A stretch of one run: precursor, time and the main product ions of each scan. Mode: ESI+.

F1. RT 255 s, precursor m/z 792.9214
337.2519[19.9]
338.2608[5.5]
413.2537[2.9]
462.1695[5.4]
462.2648[100.0]
463.2699[28.3]
464.2632[8.1]
480.2758[31.9]
481.2820[9.3]
482.2648[3.0]
498.2865[21.4]
499.2883[4.8]
500.2064[6.4]
502.2631[2.8]
516.2977[7.2]
518.2253[3.3]
520.2659[4.8]
538.2805[33.1]
539.2807[8.2]
540.2710[2.6]
554.2462[5.4]
560.2553[3.8]

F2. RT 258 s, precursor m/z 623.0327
287.9454[5.2]
289.9431[7.0]
290.9252[4.1]
331.9517[10.8]
351.9604[7.5]
353.9502[5.1]
373.9636[5.0]
393.9712[24.0]
395.9655[6.0]
413.9773[13.7]
415.9727[15.1]
416.9628[4.1]
455.9862[20.9]
457.9836[5.8]
475.9917[24.2]
477.9888[38.2]
478.9877[4.8]
540.0056[100.0]
541.0081[12.4]
558.0177[34.4]
559.0215[4.8]
623.0311[93.2]

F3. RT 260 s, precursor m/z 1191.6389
337.2578[11.4]
462.2632[85.4]
463.2721[31.0]
464.2060[11.3]
464.2825[100.0]
465.2780[24.2]
466.2796[8.1]
480.2790[56.2]
481.2804[21.5]
482.2880[30.3]
483.2415[3.4]
483.2989[11.8]
498.2905[44.2]
499.2954[11.6]
500.2995[12.2]
501.2974[4.5]
516.2479[5.9]
516.2936[25.1]
517.3113[5.5]
640.3073[10.0]
641.3190[4.5]
1015.6027[7.7]

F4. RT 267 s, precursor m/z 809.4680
126.0199[3.8]
184.0741[23.4]
208.0632[6.6]
209.1381[3.5]
227.1407[7.7]
227.1807[5.6]
229.1570[3.1]
319.2441[8.5]
337.2497[30.3]
338.2541[6.7]
339.2557[3.2]
413.2573[4.8]
414.2744[7.2]
415.2690[8.2]
416.2781[4.0]
462.2664[100.0]
463.2694[31.2]
464.2672[10.7]
480.2794[17.5]
481.2818[6.0]
498.2831[4.4]
554.2344[4.1]

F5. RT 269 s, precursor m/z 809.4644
184.0742[100.0]
185.0721[10.9]
227.1253[8.3]
228.1526[7.4]
337.2445[29.3]
413.2629[21.5]
414.2726[41.1]
415.2783[30.8]
417.1619[9.8]
421.1249[7.7]
421.2396[13.3]
433.1863[7.4]
462.1924[10.1]
462.2660[80.8]
463.2664[14.5]
464.2600[10.3]
480.2822[15.7]
496.2679[13.0]
498.2906[9.9]
499.2821[7.6]
554.2442[17.8]
560.2734[11.3]

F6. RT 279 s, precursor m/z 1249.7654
464.2821[100.0]
465.2870[30.9]
466.2802[9.4]
467.2910[3.2]
482.1611[2.4]
482.2931[75.5]
483.2944[17.8]
484.2911[5.5]
485.2679[1.4]
500.2069[2.0]
500.3060[43.7]
501.2309[1.8]
501.3121[12.1]
502.3053[4.3]
522.2936[1.9]
981.5850[4.3]
982.5669[1.7]
999.6077[45.5]
1000.6137[29.4]
1001.4159[1.5]
1001.6090[15.7]
1002.6080[5.4]

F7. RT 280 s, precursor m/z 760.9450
148.0034[3.4]
184.0709[4.5]
208.0670[2.3]
215.1764[1.9]
339.2725[4.4]
462.2669[4.2]
464.2806[100.0]
465.2852[31.4]
466.2851[8.7]
467.2703[2.1]
482.2181[2.6]
482.2938[12.1]
483.2944[3.3]
486.2643[23.3]
487.2663[7.4]
488.2622[2.4]
500.2997[2.4]
504.2763[25.0]
505.2726[5.9]
522.2863[56.7]
523.2857[17.3]
524.2878[5.1]

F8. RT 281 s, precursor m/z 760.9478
148.0034[3.7]
184.0719[7.7]
201.1659[2.9]
339.2648[3.3]
462.2569[4.6]
463.2729[4.2]
464.2816[100.0]
465.2846[26.3]
466.2830[8.7]
480.2859[2.7]
482.2966[13.7]
483.3003[3.4]
486.2615[23.7]
487.2694[6.9]
488.2601[2.7]
504.2747[22.4]
505.2788[7.5]
506.2857[3.6]
522.1799[2.6]
522.2822[56.2]
523.2924[15.3]
524.2847[7.5]

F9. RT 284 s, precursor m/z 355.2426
119.0887[4.3]
172.9904[5.1]
200.1494[4.2]
254.1915[4.2]
259.1763[5.0]
355.2451[100.0]

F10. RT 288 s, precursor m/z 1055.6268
377.2790[4.2]
379.2951[4.8]
464.2833[15.9]
465.2823[5.1]
482.2965[3.8]
502.2965[76.1]
503.2978[24.4]
504.3139[100.0]
505.3172[26.9]
506.3176[6.2]
520.3066[32.1]
521.3145[14.2]
522.3220[60.6]
523.3203[15.1]
524.3313[4.3]
538.3159[16.1]
539.3200[7.4]
540.3361[18.7]
541.3381[4.1]
556.3313[11.8]
557.3384[3.8]
558.3435[11.1]

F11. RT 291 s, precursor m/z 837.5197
126.0212[1.5]
250.1115[1.1]
379.2978[7.0]
380.3015[2.0]
502.2972[2.0]
504.3129[100.0]
505.3154[31.8]
506.3162[9.5]
507.3141[2.6]
520.3115[1.5]
522.1685[1.4]
522.3237[58.4]
523.3268[18.8]
524.3260[6.8]
525.3261[1.3]
540.3347[19.4]
541.3372[7.7]
542.3389[2.2]
558.3470[6.8]
559.3499[2.9]

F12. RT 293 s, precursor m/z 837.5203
379.2975[5.4]
380.3008[1.7]
502.2982[2.2]
504.3133[100.0]
505.3162[32.5]
506.3150[9.3]
507.3163[2.2]
520.3096[1.6]
522.3240[60.0]
523.3256[21.3]
524.3270[5.6]
525.3281[1.3]
540.3343[20.0]
541.3377[7.3]
542.3375[2.4]
558.3447[7.0]
559.3489[2.6]
580.3253[1.0]

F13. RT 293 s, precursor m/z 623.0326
287.9463[5.0]
289.9431[6.7]
291.9376[4.0]
329.9599[4.2]
331.9532[10.6]
351.9601[6.7]
353.9505[5.2]
393.9703[24.0]
395.9666[4.0]
413.9761[12.4]
415.9710[14.4]
455.9845[20.9]
457.9849[7.3]
475.9944[21.9]
477.9888[37.5]
478.9895[5.5]
540.0051[98.6]
541.0076[13.6]
558.0153[33.8]
559.0214[5.0]
623.0322[100.0]

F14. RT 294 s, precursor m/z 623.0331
204.9730[3.6]
287.9471[4.0]
289.9454[8.2]
290.9305[4.8]
331.9536[12.5]
351.9583[7.8]
353.9536[4.3]
373.9656[3.6]
393.9715[19.7]
395.9635[4.4]
413.9781[14.7]
415.9725[12.9]
455.9854[18.0]
457.9813[6.0]
475.9930[21.2]
477.9887[40.5]
478.9909[5.5]
540.0058[100.0]
541.0114[11.8]
558.0168[33.7]
559.0200[4.8]
623.0319[98.7]

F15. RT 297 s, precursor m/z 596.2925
148.0001[1.2]
184.0764[0.8]
256.0598[0.7]
349.2942[0.8]
367.2866[0.9]
381.2973[0.8]
383.3024[0.8]
468.3545[0.8]
526.2969[1.6]
527.3083[0.8]
542.2611[1.5]
544.3099[1.0]
560.2161[0.7]
560.2608[1.6]
561.2848[1.5]
576.2723[1.7]
578.1707[0.9]
578.2862[14.1]
579.2845[4.1]
580.2723[1.6]
594.2726[11.2]
596.2923[100.0]

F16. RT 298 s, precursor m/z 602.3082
159.1130[1.3]
199.1495[1.1]
201.1682[1.1]
288.1451[1.2]
413.2608[2.2]
546.2607[1.3]
548.2908[2.4]
558.2372[1.1]
566.2843[6.4]
567.2949[1.4]
580.2936[1.1]
582.3071[1.1]
594.2380[1.1]
596.2249[1.7]
596.2989[5.5]
597.2907[1.9]
598.3031[1.5]
599.3073[3.3]
600.2231[2.0]
600.2960[14.4]
600.4184[1.5]
602.3074[100.0]

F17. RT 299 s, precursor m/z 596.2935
125.0516[1.4]
126.0221[1.3]
135.1168[2.2]
147.1107[1.4]
148.0045[2.6]
203.1692[1.5]
230.1626[1.7]
367.2777[1.3]
415.2609[1.6]
421.2632[1.5]
542.2479[1.3]
558.2645[1.3]
560.2699[1.9]
576.2049[2.1]
576.2642[3.5]
577.2657[1.9]
578.1633[1.8]
578.2929[13.7]
579.1313[1.6]
579.2958[2.4]
594.2783[19.5]
596.2952[100.0]

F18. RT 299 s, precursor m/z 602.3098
145.0973[1.9]
161.1285[1.9]
184.0733[2.6]
213.1445[1.5]
301.1436[1.6]
367.2542[1.4]
413.2669[1.4]
486.2821[1.7]
546.2588[1.8]
548.3416[1.7]
549.2836[1.5]
550.4152[1.4]
558.2354[1.4]
562.2621[1.3]
564.2810[1.7]
566.2934[3.3]
596.2723[4.5]
599.2335[1.8]
599.2781[1.4]
600.2991[24.0]
600.4281[1.5]
602.3099[100.0]

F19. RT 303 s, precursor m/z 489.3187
133.1050[5.1]
140.0422[3.0]
149.0249[6.8]
169.1034[3.5]
175.0878[3.5]
175.1172[2.7]
181.1262[5.3]
183.0980[2.9]
184.0749[6.3]
199.9991[3.3]
229.1249[3.1]
266.9556[2.7]
297.2747[4.8]
329.1741[2.8]
343.1869[3.1]
413.2699[3.2]
415.3176[3.7]
441.2719[2.7]
462.2503[3.7]
487.3107[12.3]
489.3165[100.0]

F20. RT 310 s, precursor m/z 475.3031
126.0683[6.5]
135.1060[6.4]
143.0756[10.8]
147.1095[10.4]
149.0255[7.7]
157.1027[6.7]
159.1194[6.8]
161.1436[7.1]
175.1555[10.1]
184.0716[17.4]
189.0061[6.4]
201.1619[6.6]
237.0356[6.3]
242.9774[8.0]
301.1440[14.2]
367.2408[6.3]
413.2587[13.2]
432.2142[7.7]
445.1709[6.5]
472.2701[7.2]
473.2943[24.4]
475.3022[100.0]

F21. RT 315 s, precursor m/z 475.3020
147.9906[0.9]
175.1531[1.2]
184.0737[1.7]
187.1526[0.7]
210.0836[0.8]
213.1686[0.9]
225.1671[0.7]
226.1216[0.8]
240.1868[0.7]
301.1298[1.2]
323.0417[0.8]
353.1231[0.7]
353.2434[1.6]
378.1657[0.9]
387.2437[2.6]
413.2710[2.0]
414.2737[1.2]
415.2075[0.9]
472.3365[50.4]
473.2369[1.1]
473.3415[24.5]
475.3009[100.0]

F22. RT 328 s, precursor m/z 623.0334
184.0698[5.0]
269.9398[4.6]
287.9523[5.3]
289.9423[5.2]
331.9537[12.3]
351.9609[12.6]
353.9520[6.4]
373.9657[7.4]
393.9718[30.1]
413.9772[17.2]
415.9731[15.5]
416.9655[5.7]
455.9874[19.5]
457.9754[5.4]
475.9906[24.4]
477.9893[38.0]
478.9847[4.7]
540.0034[100.0]
541.0115[12.5]
558.0195[32.5]
559.0259[5.0]
623.0328[91.0]

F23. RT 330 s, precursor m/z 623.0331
184.0742[6.2]
287.9482[5.4]
289.9463[8.9]
291.9372[7.3]
309.9518[4.8]
329.9586[8.6]
331.9500[12.0]
333.9536[6.0]
351.9612[8.4]
352.9469[5.0]
393.9710[25.4]
395.9648[4.8]
413.9789[11.9]
415.9744[14.9]
455.9864[16.6]
475.9971[25.7]
477.9903[40.5]
478.9901[5.6]
540.0057[100.0]
541.0090[15.8]
558.0177[25.6]
623.0315[99.5]

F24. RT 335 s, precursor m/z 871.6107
126.0209[17.5]
128.0202[2.3]
163.1488[1.0]
167.1436[1.1]
184.0746[4.1]
264.1279[1.4]
275.2726[3.9]
278.1464[1.3]
293.2813[9.7]
294.2895[2.7]
306.1758[1.3]
320.1876[1.4]
348.2184[1.3]
362.2396[2.4]
418.2962[100.0]
419.2981[23.4]
420.2919[5.1]
421.3024[1.1]
440.2769[1.3]
480.2720[7.6]
481.2780[2.0]
482.2687[1.1]

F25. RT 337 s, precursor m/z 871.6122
126.0209[24.4]
184.0609[6.5]
184.0772[7.0]
264.1237[2.7]
275.2686[3.5]
276.2881[2.7]
278.1422[3.3]
293.2491[3.2]
293.2862[10.3]
294.2874[3.4]
362.2298[4.0]
413.2639[3.4]
418.2979[100.0]
419.2162[2.6]
419.2975[24.1]
420.2921[3.4]
440.2844[4.2]
457.2097[2.0]
463.2769[2.6]
471.3062[2.4]
480.2723[28.3]
481.2698[5.6]

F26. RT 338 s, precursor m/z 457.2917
95.0900[1.1]
109.1030[1.4]
126.0215[1.1]
135.0051[1.1]
148.0032[100.0]
149.0024[4.8]
149.9946[2.7]
166.0146[1.3]
173.1344[1.0]
184.0684[3.1]
199.9916[1.6]
219.1576[1.1]
301.1443[1.1]
314.2943[2.4]
413.2586[3.4]
414.2642[1.9]
436.1970[1.2]
440.2768[13.6]
441.2757[2.4]
442.2897[1.6]
457.2898[96.6]

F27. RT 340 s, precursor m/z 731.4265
184.0722[7.6]
339.2839[6.2]
340.2531[0.8]
340.2887[2.2]
413.2434[1.3]
413.2703[1.5]
548.4073[0.6]
729.2079[0.7]
729.4155[25.3]
731.4272[100.0]

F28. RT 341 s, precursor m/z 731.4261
184.0730[16.2]
185.0752[0.8]
327.0779[1.2]
337.1162[0.8]
337.2487[1.1]
338.2372[1.1]
339.0587[0.7]
339.1669[0.7]
339.1969[0.9]
339.2834[12.6]
340.2441[0.7]
340.2940[2.0]
341.2704[0.7]
367.1930[0.8]
413.2632[3.6]
414.2727[1.0]
478.3336[0.8]
672.3800[1.1]
729.2621[1.2]
729.3153[2.0]
729.4135[23.1]
731.4284[100.0]

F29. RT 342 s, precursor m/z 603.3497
135.1127[2.4]
163.0030[5.2]
165.0889[2.6]
181.0098[5.6]
184.0691[6.2]
187.1531[1.9]
198.9816[3.5]
199.0209[39.7]
200.0258[2.3]
217.0317[28.3]
218.0424[3.0]
351.3009[1.8]
370.3223[3.5]
409.3061[4.7]
427.3152[100.0]
428.3227[29.0]
429.3235[2.4]
445.3269[18.8]
446.3275[3.4]
469.3317[3.6]
580.3138[1.9]
603.3533[36.5]

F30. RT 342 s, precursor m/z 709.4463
132.0451[10.9]
184.0736[92.3]
377.2845[14.6]
413.2528[16.9]
448.2961[23.9]
525.3510[58.1]
526.3561[33.5]
527.3373[13.6]
541.3574[10.8]
543.3593[49.3]
544.3669[19.1]
561.3715[38.2]
562.3753[23.3]
577.3101[11.8]
577.3658[34.4]
578.3651[17.6]
579.3857[100.0]
580.3772[22.8]
581.3710[13.3]
655.4070[20.8]
691.4338[23.4]
692.4363[17.6]

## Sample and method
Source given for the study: animalia
Instrument: maXis
Preparation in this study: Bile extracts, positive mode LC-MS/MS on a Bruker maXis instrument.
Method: positive mode LC-MS/MS, maXis
Material: bile
Title: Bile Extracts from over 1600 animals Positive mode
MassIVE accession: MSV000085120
